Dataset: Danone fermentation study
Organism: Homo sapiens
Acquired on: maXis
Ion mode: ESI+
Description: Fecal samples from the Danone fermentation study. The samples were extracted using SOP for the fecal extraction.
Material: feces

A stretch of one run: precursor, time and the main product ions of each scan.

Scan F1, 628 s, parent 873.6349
Main peaks, over 10%: 559.518 560.520 226.954 | Other peaks, up to 10%: 561.519 430.911 337.105 559.418 566.903 158.966 498.896 362.930 803.226 567.894 870.584 850.571 802.873 848.905 849.573 562.532 560.421 702.864 871.715 209.108 337.053 803.570 871.592 204.987 560.369 850.057 870.074 821.058

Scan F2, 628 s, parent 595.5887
Main peaks, over 10%: 226.951 430.911 158.965 256.971 362.932 90.978 586.455 592.383 430.952 120.989 | Other peaks, up to 10%: 250.164 550.003 496.840 253.133 321.861 363.936 388.944 595.583 312.335 325.986 533.193 282.276 484.932 504.925 535.408 593.410 299.272 456.962 185.885 294.933 548.049 252.876 311.299 309.331 390.964 535.000

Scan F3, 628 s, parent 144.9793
Main peaks, over 10%: 121.966 144.982 131.961 | Other peaks, up to 10%: 123.965 103.956

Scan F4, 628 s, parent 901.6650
Main peaks, over 10%: 559.518 226.951 560.520 362.926 | Other peaks, up to 10%: 561.527 430.919 365.132 634.877 587.547 158.965 498.908 899.947 899.630 838.854 702.887 702.853 879.086 866.225 886.770 879.915 366.125 629.022 898.938 899.787 898.770 301.212 802.896 899.257 899.574 878.605 189.059 866.067 495.824 879.594 897.762 417.269

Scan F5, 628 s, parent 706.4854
Main peaks, over 10%: 706.485 226.952 | Other peaks, up to 10%: 430.911 704.482 362.925 365.135 498.905 158.963 87.043 703.816 431.915 704.976 687.142 686.801 704.842 704.147 175.133 305.868 704.547 273.179 690.472 676.470 699.165

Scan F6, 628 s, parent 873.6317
Main peaks, over 10%: 559.519 560.520 226.951 | Other peaks, up to 10%: 561.528 337.106 566.885 362.930 294.947 158.966 430.914 498.909 559.419 843.558 822.891 803.208 871.097 90.975 802.886 87.044 872.013 850.597 230.984 702.853 802.934 870.694 871.602 870.598 844.775 866.602 870.478 431.918 866.528 562.540 128.948 363.931 502.929

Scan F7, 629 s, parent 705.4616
Main peaks, over 10%: 705.470 226.951 430.913 158.967 365.140 362.928 | Other peaks, up to 10%: 498.899 566.885 689.147 703.800 687.143 117.092 227.957 81.033 389.246 294.939 313.199 545.373 686.802 561.351

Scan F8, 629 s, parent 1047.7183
Main peaks, over 10%: 1047.717 226.950 | Other peaks, up to 10%: 362.923 1044.747 430.917 1024.710 1023.697 1045.714 200.954 1025.196 158.966 1044.193 1045.774 771.865 908.924 474.915 1045.263 683.429 1024.229 404.911 995.708 175.136 603.424 233.182 1000.694 261.111 498.909 1044.245 239.159 1046.123 785.520 1041.742 1045.985 835.605 909.792 560.517

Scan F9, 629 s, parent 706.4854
Main peaks, over 10%: 706.485 | Other peaks, up to 10%: 226.952 430.915 365.133 158.963 362.931 704.480 498.898 704.971 81.029 703.812 87.044 325.215 704.839 233.176 566.891 90.975 687.129 687.477 101.094 704.149 703.511

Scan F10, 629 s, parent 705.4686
Main peaks, over 10%: 705.474 226.950 430.912 158.965 365.138 | Other peaks, up to 10%: 431.916 362.925 566.898 703.817 467.309 686.126 496.341 554.364 703.576 498.901 505.333 621.421 703.628 438.291 686.458 430.865 366.142 117.095

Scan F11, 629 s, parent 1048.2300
Main peaks, over 10%: 1048.231 1046.706 226.951 | Other peaks, up to 10%: 430.916 1024.205 1024.697 1045.232 1023.700 1046.533 1044.710 87.043 242.941 1018.213 966.655 338.096 498.895 513.864 1045.791 1044.205 634.878 1045.748 865.311 1046.093 99.082 363.930 1046.263 503.332 945.947 980.691 1045.670 341.195 472.905 203.131 217.139 720.493 1017.689

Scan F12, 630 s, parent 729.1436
Main peaks, over 10%: 685.437 706.144 686.443 706.487 727.465 706.813 707.162 705.471 226.953 705.803 | Other peaks, up to 10%: 707.493 687.450 158.965 710.519 704.472 200.954 725.809 706.036 362.924 710.594 90.978 725.149 725.996 310.315 726.157 408.274 656.599 662.002 662.466 596.926 709.985 714.964 725.466 726.525

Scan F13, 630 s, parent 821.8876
Main peaks, over 10%: 803.224 803.557 802.888 821.887 803.891 226.951 685.442 | Other peaks, up to 10%: 804.235 804.207 786.034 362.921 802.390 158.961 87.040 498.910 801.536 802.271 706.152 819.903 804.551 779.224 804.466 516.795 802.229 477.008 806.882 162.048 338.950 800.230 787.290 814.890

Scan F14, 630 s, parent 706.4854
Main peaks, over 10%: 706.486 | Other peaks, up to 10%: 226.951 365.137 430.917 704.981 704.501 362.927 704.156 158.965 233.177 294.943 703.821 117.092 498.902 704.843 563.379 431.907 690.473 503.320 87.043 704.725 467.312

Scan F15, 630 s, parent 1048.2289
Main peaks, over 10%: 1048.232 1046.702 226.952 | Other peaks, up to 10%: 1023.694 1045.233 1045.751 294.938 362.930 1044.224 668.872 1044.724 117.087 1042.832 337.098 1018.186 87.044 559.518 589.244 430.903 1043.714 158.964 200.946 283.047 910.304 1024.543 641.795 243.936 1018.825 1045.350 911.610 1024.205 739.862 1001.221 751.131 839.860 1021.428

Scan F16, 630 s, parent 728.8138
Main peaks, over 10%: 685.435 706.149 706.490 686.435 706.822 707.155 705.806 705.467 226.951 725.828 687.438 | Other peaks, up to 10%: 725.156 726.516 707.495 725.516 704.970 688.438 706.410 216.923 252.882 726.182 707.856 256.960 705.868 724.798 705.746 431.002 722.535 161.998 706.766 688.603 593.025 710.008 725.461 341.194 691.690

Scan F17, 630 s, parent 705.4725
Main peaks, over 10%: 705.469 226.951 430.911 158.962 362.926 365.136 | Other peaks, up to 10%: 703.810 498.892 313.198 389.256 566.879 438.290 431.919 117.092 603.409 701.481 228.954 690.145 87.044 438.773

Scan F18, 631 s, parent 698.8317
Main peaks, over 10%: 226.952 430.913 158.963 695.490 81.032 696.133 362.929 559.524 695.740 380.241 302.205 545.363 566.880 694.973 696.475 697.147 | Other peaks, up to 10%: 175.132 186.123 696.815 675.266 695.231 696.980 695.689 695.982 696.637 338.113 496.329 311.291 447.285 467.803 498.908 555.378 431.912 560.522 247.803 337.107

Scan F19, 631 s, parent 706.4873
Main peaks, over 10%: 706.486 | Other peaks, up to 10%: 226.951 430.915 365.137 704.486 498.904 158.962 704.831 704.158 704.984 362.921 703.817 294.940 267.178 325.897 704.208 87.045 117.093 691.347 447.286 505.335

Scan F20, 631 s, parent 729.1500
Main peaks, over 10%: 685.437 706.486 706.151 706.823 727.476 686.437 707.149 705.798 725.823 707.492 158.966 705.463 | Other peaks, up to 10%: 226.953 687.455 705.512 727.414 726.167 725.487 706.090 725.162 704.968 252.884 706.893 706.713 686.367 698.442 528.970 691.654 90.977 430.930 707.089 705.941 714.647 388.005 422.880 684.467

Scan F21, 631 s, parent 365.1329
Main peaks, over 10%: 365.136 90.977 226.953 158.965 | Other peaks, up to 10%: 243.094 228.081 363.252 184.892 298.971 363.160 162.903 296.985 170.962 363.217 182.041 159.967 163.005 91.981 167.109 131.091 183.182 362.248

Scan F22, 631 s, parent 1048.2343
Main peaks, over 10%: 1048.232 1046.708 | Other peaks, up to 10%: 226.953 1044.749 1025.218 1044.251 1044.720 158.961 1023.695 1024.726 1017.696 1024.213 1045.244 1045.430 200.952 270.973 478.923 996.899 430.906 362.926 1045.760 337.052 87.045 227.070 945.651 1045.696 226.152 191.023 382.135 421.276 706.901 743.759 1044.930 1044.645

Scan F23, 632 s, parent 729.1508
Main peaks, over 10%: 706.488 706.149 685.439 706.823 707.158 727.474 686.441 725.503 705.801 705.471 226.954 707.488 | Other peaks, up to 10%: 725.175 158.965 685.364 725.826 687.446 706.755 726.163 688.435 726.509 704.469 362.925 90.978 710.240 726.588 727.408 87.046 430.916 706.052 337.113 707.091 725.599 575.168 686.811 709.483

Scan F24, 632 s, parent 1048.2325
Main peaks, over 10%: 1048.234 1046.710 | Other peaks, up to 10%: 226.952 337.099 158.967 1023.707 1024.195 1045.260 434.956 362.927 563.386 1017.662 1046.412 737.506 1045.769 498.899 338.104 447.898 364.933 956.292 1018.189 504.205 503.925 770.845 968.793 1025.204 206.080 399.250 457.309 927.743 1044.238 784.765 1019.729 713.268 505.907 682.814

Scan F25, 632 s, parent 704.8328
Main peaks, over 10%: 226.951 430.914 158.966 362.930 365.135 294.938 | Other peaks, up to 10%: 498.903 621.409 447.303 679.456 90.977 467.313 704.829 566.880 690.123 496.324 563.365 227.951 467.804

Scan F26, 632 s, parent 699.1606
Main peaks, over 10%: 226.951 430.911 158.964 362.921 695.477 90.974 696.468 247.832 186.126 294.939 175.127 438.283 696.807 554.880 498.905 305.875 215.142 | Other peaks, up to 10%: 233.173 696.667 467.312 566.886 157.122 447.292 267.182 273.186 286.847 325.212 563.370 496.832 622.415 287.194 351.223 292.158 696.007 495.820 695.717

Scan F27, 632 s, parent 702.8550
Main peaks, over 10%: 226.953 430.915 158.965 362.925 498.896 365.132 699.972 699.471 698.953 389.255 363.922 566.882 447.297 325.884 409.271 700.484 | Other peaks, up to 10%: 525.858 273.183 679.469 294.936 325.220 496.835 227.954 438.297 603.414 701.045

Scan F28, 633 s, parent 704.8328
Main peaks, over 10%: 226.952 430.915 158.964 365.136 498.905 362.925 566.889 | Other peaks, up to 10%: 90.978 438.285 286.859 704.833 496.318 561.363 503.324 430.850 247.835 437.788 621.398 622.412 690.489

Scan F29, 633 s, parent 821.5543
Main peaks, over 10%: 803.225 821.560 803.557 802.891 226.951 803.890 362.923 | Other peaks, up to 10%: 804.233 158.964 785.528 430.912 804.942 642.219 819.899 803.715 121.163 764.362 801.082 706.723 802.358 804.783 741.859 803.990 803.357 799.211 614.998 707.178 812.346 156.140 805.116 806.491 115.072 364.228 575.071 805.736

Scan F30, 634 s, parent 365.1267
Main peaks, over 10%: 90.976 226.951 158.965 | Other peaks, up to 10%: 227.078 252.874 297.986 343.084 363.250 231.053 228.956 298.978 244.101 226.906 227.958 159.966 162.998 294.935
